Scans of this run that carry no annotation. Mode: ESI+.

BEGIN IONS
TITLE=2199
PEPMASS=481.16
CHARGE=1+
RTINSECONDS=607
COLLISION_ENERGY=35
149.00 3
167.17 3
297.13 3
298.04 4
318.80 6
372.06 11
434.93 16
436.96 4
439.78 100
446.00 20
457.88 5
463.10 31
463.93 14
465.87 4
471.87 4
480.78 4
END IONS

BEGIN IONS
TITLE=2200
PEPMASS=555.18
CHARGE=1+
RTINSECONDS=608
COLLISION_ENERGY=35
356.10 17
371.03 48
371.92 100
408.85 8
424.92 5
447.54 6
485.25 5
493.68 6
508.74 13
509.41 10
510.06 5
519.22 14
519.93 14
520.96 5
525.73 7
526.53 4
536.31 11
537.22 26
539.84 17
542.61 9
543.34 7
548.73 13
END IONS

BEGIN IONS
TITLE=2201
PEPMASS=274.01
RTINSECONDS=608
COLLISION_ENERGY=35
135.14 17
149.14 14
163.09 25
189.23 21
200.91 11
201.80 15
202.71 14
203.57 20
217.22 27
218.15 15
229.95 23
230.92 11
232.12 10
232.96 38
245.79 55
246.91 36
251.14 11
255.12 100
256.10 68
259.00 19
262.59 11
274.00 11
END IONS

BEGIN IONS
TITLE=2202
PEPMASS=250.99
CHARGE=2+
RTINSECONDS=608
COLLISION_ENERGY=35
136.18 5
174.15 4
180.17 5
205.09 4
207.19 10
209.04 6
222.94 20
224.03 4
232.98 35
234.89 100
240.93 6
243.05 16
243.66 4
251.08 6
252.88 8
268.97 19
270.11 4
END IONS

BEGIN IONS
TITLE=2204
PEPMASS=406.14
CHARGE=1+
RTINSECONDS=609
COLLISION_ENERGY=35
150.91 7
314.14 10
315.95 61
316.94 100
323.13 17
345.09 11
345.98 8
348.13 7
351.14 15
362.77 11
364.18 9
364.89 80
376.47 13
378.37 11
382.77 9
383.87 13
387.81 21
388.86 12
390.13 14
390.87 26
397.88 7
401.12 10
END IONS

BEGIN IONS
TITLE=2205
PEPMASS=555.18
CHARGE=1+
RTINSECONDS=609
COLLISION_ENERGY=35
354.97 7
356.10 10
371.14 65
372.06 100
408.83 18
427.20 6
482.01 5
491.50 9
505.82 5
508.72 21
511.53 19
519.86 14
523.34 5
531.21 8
534.22 9
535.44 9
536.57 25
537.52 23
538.35 5
539.63 25
543.07 11
546.46 8
END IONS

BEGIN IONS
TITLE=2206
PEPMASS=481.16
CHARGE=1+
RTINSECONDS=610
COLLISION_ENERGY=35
318.95 5
371.97 5
388.36 5
390.71 4
396.39 4
404.72 4
421.39 3
434.86 14
435.91 6
438.31 4
439.97 100
443.00 4
445.88 21
452.87 4
456.87 4
457.86 3
463.37 44
465.88 10
END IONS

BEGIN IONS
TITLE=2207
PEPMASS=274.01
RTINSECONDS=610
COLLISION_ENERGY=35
123.09 19
147.27 16
149.14 19
161.06 20
163.26 23
177.24 15
191.22 16
203.16 38
217.40 24
222.64 20
228.11 16
230.09 30
231.15 33
232.38 14
233.01 44
245.93 64
246.82 37
249.31 15
255.35 100
256.23 33
258.04 21
258.97 18
END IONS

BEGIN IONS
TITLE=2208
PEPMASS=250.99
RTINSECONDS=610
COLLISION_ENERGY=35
115.03 4
166.16 4
173.48 6
174.19 6
180.14 5
205.07 6
207.09 6
209.02 6
209.96 8
222.92 17
232.97 51
234.97 100
242.27 5
243.23 28
250.64 6
END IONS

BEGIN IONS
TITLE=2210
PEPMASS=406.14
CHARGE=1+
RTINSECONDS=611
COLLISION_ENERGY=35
147.33 8
237.91 4
304.11 6
316.73 100
324.59 5
333.13 4
349.38 3
355.12 5
360.32 18
362.83 14
364.82 29
374.89 4
377.84 4
379.68 5
382.72 14
387.59 9
388.94 6
389.94 6
390.94 3
397.34 4
398.48 16
406.22 3
END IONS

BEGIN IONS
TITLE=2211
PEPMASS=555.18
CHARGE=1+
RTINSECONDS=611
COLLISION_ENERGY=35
355.01 5
355.92 23
371.01 49
372.07 100
408.73 11
426.95 6
491.18 7
508.64 12
511.03 10
511.71 6
519.73 14
521.08 9
522.86 5
525.59 13
531.35 7
535.97 10
536.81 18
537.44 13
538.11 5
539.08 5
539.92 18
548.71 10
END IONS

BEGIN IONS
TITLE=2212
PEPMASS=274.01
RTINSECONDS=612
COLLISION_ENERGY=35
133.27 12
149.21 16
161.12 14
163.17 47
177.15 9
191.24 19
199.14 12
200.67 12
201.89 23
203.35 18
217.43 21
228.11 29
229.96 31
230.80 23
231.93 28
232.87 53
233.84 21
245.81 34
246.85 33
248.03 16
255.48 100
256.28 46
END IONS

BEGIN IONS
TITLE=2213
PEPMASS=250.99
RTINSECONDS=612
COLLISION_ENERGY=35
136.12 6
174.12 6
180.17 5
205.04 7
207.07 7
209.14 6
223.04 19
233.01 28
234.93 100
241.14 4
242.21 4
243.21 21
251.04 6
END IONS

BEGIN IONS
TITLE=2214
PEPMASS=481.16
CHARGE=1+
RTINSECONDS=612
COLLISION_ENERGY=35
223.10 6
318.83 4
371.01 3
371.96 7
434.86 13
435.76 3
437.92 3
439.78 100
446.03 15
452.25 7
462.87 6
463.51 25
465.99 13
END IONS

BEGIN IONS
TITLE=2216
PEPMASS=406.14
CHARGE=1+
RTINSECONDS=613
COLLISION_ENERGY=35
194.24 7
249.30 7
272.89 14
290.98 15
316.12 26
316.89 100
317.96 10
327.40 14
337.99 10
355.74 12
360.20 18
363.09 38
364.99 59
373.09 7
375.09 13
380.45 29
382.97 17
388.10 26
390.15 38
391.15 23
391.96 29
398.88 9
END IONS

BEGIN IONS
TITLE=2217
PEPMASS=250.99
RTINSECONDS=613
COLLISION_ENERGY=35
136.18 4
174.10 6
204.99 5
207.09 9
208.94 5
210.04 7
223.02 25
232.96 36
234.96 100
241.10 4
243.26 17
251.07 7
END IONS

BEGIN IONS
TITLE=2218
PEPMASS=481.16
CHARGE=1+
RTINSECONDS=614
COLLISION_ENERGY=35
296.84 3
298.20 8
318.87 3
370.66 5
371.79 9
405.12 3
407.04 3
430.23 3
431.67 3
434.77 12
436.82 4
437.98 3
439.84 100
445.81 26
452.67 5
457.53 8
462.42 8
463.40 51
466.58 11
END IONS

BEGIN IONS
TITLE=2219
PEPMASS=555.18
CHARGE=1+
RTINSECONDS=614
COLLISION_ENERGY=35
224.21 4
355.29 6
356.04 7
370.91 59
371.99 100
408.81 24
472.42 8
508.51 16
509.38 9
513.79 11
517.04 5
518.95 7
519.70 25
529.50 10
531.36 16
532.95 6
536.43 23
537.39 45
539.59 13
540.26 6
542.84 42
548.32 9
END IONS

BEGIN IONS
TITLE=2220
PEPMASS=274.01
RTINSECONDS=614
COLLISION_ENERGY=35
119.20 14
121.21 20
149.17 40
163.33 19
175.20 37
177.22 16
185.34 16
188.99 16
191.27 29
201.16 44
203.05 31
217.24 71
230.08 38
231.05 31
232.92 74
245.35 28
246.16 45
246.99 33
247.94 15
255.22 93
256.09 100
259.22 14
END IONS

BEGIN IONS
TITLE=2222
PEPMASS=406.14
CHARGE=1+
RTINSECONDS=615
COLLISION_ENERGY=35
249.96 4
315.88 8
316.83 100
317.61 5
331.88 8
333.87 5
334.83 7
350.00 4
360.73 9
362.08 16
364.88 41
373.11 6
375.93 10
382.65 15
387.35 6
388.39 4
390.57 21
396.72 16
405.93 9
END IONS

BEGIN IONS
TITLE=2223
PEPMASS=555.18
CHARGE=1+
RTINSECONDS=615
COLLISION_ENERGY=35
355.15 19
356.23 18
370.89 81
371.94 100
408.97 11
428.36 9
438.36 6
458.26 19
461.39 11
469.05 8
501.12 6
508.68 32
519.94 35
525.11 14
526.76 10
528.42 7
536.21 35
537.15 13
539.74 17
540.55 9
542.76 14
548.66 36
END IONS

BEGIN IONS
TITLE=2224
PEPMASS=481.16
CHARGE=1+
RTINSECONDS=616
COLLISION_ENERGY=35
223.62 3
297.10 4
297.91 5
370.99 5
372.00 7
390.92 4
434.74 18
438.49 4
439.91 100
443.10 5
444.92 5
445.75 19
446.40 4
451.01 3
456.82 4
457.90 5
463.02 26
463.68 33
465.84 18
END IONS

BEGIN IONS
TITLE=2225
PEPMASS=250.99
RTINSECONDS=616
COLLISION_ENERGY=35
136.06 4
173.89 14
175.98 3
180.24 5
205.20 6
207.08 8
208.97 6
209.89 3
222.96 17
224.93 4
232.93 50
234.88 100
241.03 4
243.02 18
243.68 10
250.68 6
END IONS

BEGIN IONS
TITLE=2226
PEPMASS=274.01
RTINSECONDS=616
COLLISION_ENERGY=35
147.40 36
149.25 53
173.21 23
189.06 34
199.08 23
200.23 23
201.19 37
202.03 26
203.26 48
217.28 50
228.05 41
230.02 57
230.98 24
232.97 88
245.07 29
246.02 49
246.99 27
255.16 82
256.06 100
258.67 35
261.57 23
265.85 21
END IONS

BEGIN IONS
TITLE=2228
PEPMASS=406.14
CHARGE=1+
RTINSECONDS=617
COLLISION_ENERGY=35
268.41 27
293.44 6
313.50 10
315.78 19
316.91 100
319.01 12
321.35 7
328.06 7
351.62 9
359.95 20
362.14 18
362.97 36
364.88 64
368.90 11
378.36 23
382.07 8
386.08 6
387.70 30
391.06 35
392.06 6
394.92 12
397.54 7
END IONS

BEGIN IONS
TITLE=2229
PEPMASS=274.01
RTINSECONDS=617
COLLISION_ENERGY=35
149.20 25
163.24 44
189.13 26
191.25 29
199.19 15
201.12 30
217.14 52
227.97 26
229.20 21
230.09 43
231.00 42
231.82 25
232.98 52
233.87 30
238.28 17
245.15 23
246.30 57
246.99 15
247.89 16
250.81 29
255.27 94
256.18 100
END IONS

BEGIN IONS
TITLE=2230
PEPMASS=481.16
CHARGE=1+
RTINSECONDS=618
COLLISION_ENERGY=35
297.15 9
298.07 5
318.90 11
371.83 9
408.93 4
421.91 3
422.92 3
434.82 21
435.87 7
439.95 100
443.01 4
446.05 29
452.57 7
456.59 4
457.49 6
462.82 17
463.52 32
465.87 8
END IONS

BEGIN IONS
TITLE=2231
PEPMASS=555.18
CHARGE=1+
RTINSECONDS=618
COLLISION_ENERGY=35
355.07 8
356.08 10
371.00 40
371.95 100
409.02 12
423.96 7
427.25 12
459.16 5
463.47 5
495.94 6
505.40 8
508.84 15
509.87 6
519.66 15
526.09 5
528.86 11
532.29 6
534.88 10
536.41 27
537.23 15
538.16 11
539.88 38
END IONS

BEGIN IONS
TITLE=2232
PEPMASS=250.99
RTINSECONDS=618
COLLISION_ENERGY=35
136.14 5
166.07 3
174.07 4
180.30 4
205.11 6
207.06 6
208.88 7
210.05 7
222.93 17
223.98 4
232.96 53
234.93 100
236.11 3
240.95 4
241.89 4
243.05 16
243.66 4
250.78 9
END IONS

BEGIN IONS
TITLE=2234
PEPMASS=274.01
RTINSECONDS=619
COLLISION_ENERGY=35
135.09 11
149.34 15
163.23 10
189.13 18
199.21 18
201.23 26
201.98 16
203.28 47
207.17 10
210.28 12
215.25 11
217.27 29
227.93 18
229.88 21
231.05 20
232.08 10
232.84 26
245.81 33
246.85 22
255.23 100
256.13 35
273.87 16
END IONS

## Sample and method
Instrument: LTQ-FT (Thermo Fisher Scientific)
Sample: blank or medium control
Project: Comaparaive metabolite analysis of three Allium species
